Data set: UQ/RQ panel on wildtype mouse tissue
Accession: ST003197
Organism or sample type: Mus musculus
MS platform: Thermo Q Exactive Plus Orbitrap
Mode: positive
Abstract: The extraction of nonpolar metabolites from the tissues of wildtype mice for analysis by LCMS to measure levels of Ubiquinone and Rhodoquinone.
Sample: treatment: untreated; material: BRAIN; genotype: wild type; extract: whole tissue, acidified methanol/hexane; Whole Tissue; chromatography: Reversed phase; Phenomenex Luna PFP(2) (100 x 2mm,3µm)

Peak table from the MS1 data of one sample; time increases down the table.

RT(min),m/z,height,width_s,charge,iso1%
11.36,889.559,2.5e4,1,-,-
11.36,607.509,2.4e4,7,-,-
11.37,851.461,3.7e4,4,-,-
11.37,866.482,2.6e4,5,-,-
11.37,817.557,3.3e4,3,-,-
11.37,830.494,5.6e4,4,-,-
11.37,889.566,3.5e4,2,-,-
11.37,819.587,3.1e4,1,-,-
11.38,900.534,2.4e4,3,-,-
11.38,600.505,2.9e4,2,-,-
11.38,845.538,3.0e4,3,-,-
11.39,839.554,7.8e4,2,-,-
11.39,893.479,4.2e4,6,-,-
11.39,800.545,3.6e4,4,-,-
11.40,876.536,7.5e4,4,-,-
11.40,770.520,5.4e4,1,-,-
11.40,866.470,2.5e4,2,-,-
11.40,760.809,4.8e4,2,-,-
11.41,877.527,4.3e4,5,-,-
11.41,819.587,3.7e4,2,-,-
11.41,889.575,3.0e4,3,-,-
11.41,771.511,2.9e4,2,-,-
11.41,839.642,3.9e4,2,-,-
11.41,847.467,3.9e4,3,-,-
11.41,735.673,2.6e4,2,1,23
11.41,839.552,7.5e4,1,-,-
11.41,861.508,6.1e4,35,-,-
11.42,744.568,6.3e4,5,-,-
11.42,851.462,3.8e4,1,-,-
11.42,889.555,2.5e4,1,-,-
11.42,856.507,4.2e4,2,-,-
11.42,839.526,8.4e4,1,-,-
11.42,813.526,7.1e4,1,-,-
11.42,831.507,4.9e4,1,-,-
11.43,842.572,2.7e4,2,-,-
11.44,848.454,4.3e4,2,-,-
11.44,817.550,3.5e4,4,-,-
11.44,851.481,3.4e4,2,-,-
11.44,792.308,5.1e4,2,-,-
11.45,820.586,5.1e4,2,-,-
11.45,889.560,3.4e4,3,-,-
11.45,844.540,3.8e4,1,1,75
11.45,735.673,2.4e4,1,-,-
11.45,842.587,3.0e4,1,-,-
11.46,877.518,4.3e4,2,-,-
11.46,800.552,2.6e4,1,-,-
11.46,717.522,3.2e4,1,-,-
11.46,851.461,3.1e4,3,-,-
11.48,828.549,3.4e4,1,-,-
11.48,849.461,3.1e4,1,-,-
11.49,770.543,5.6e4,2,-,-
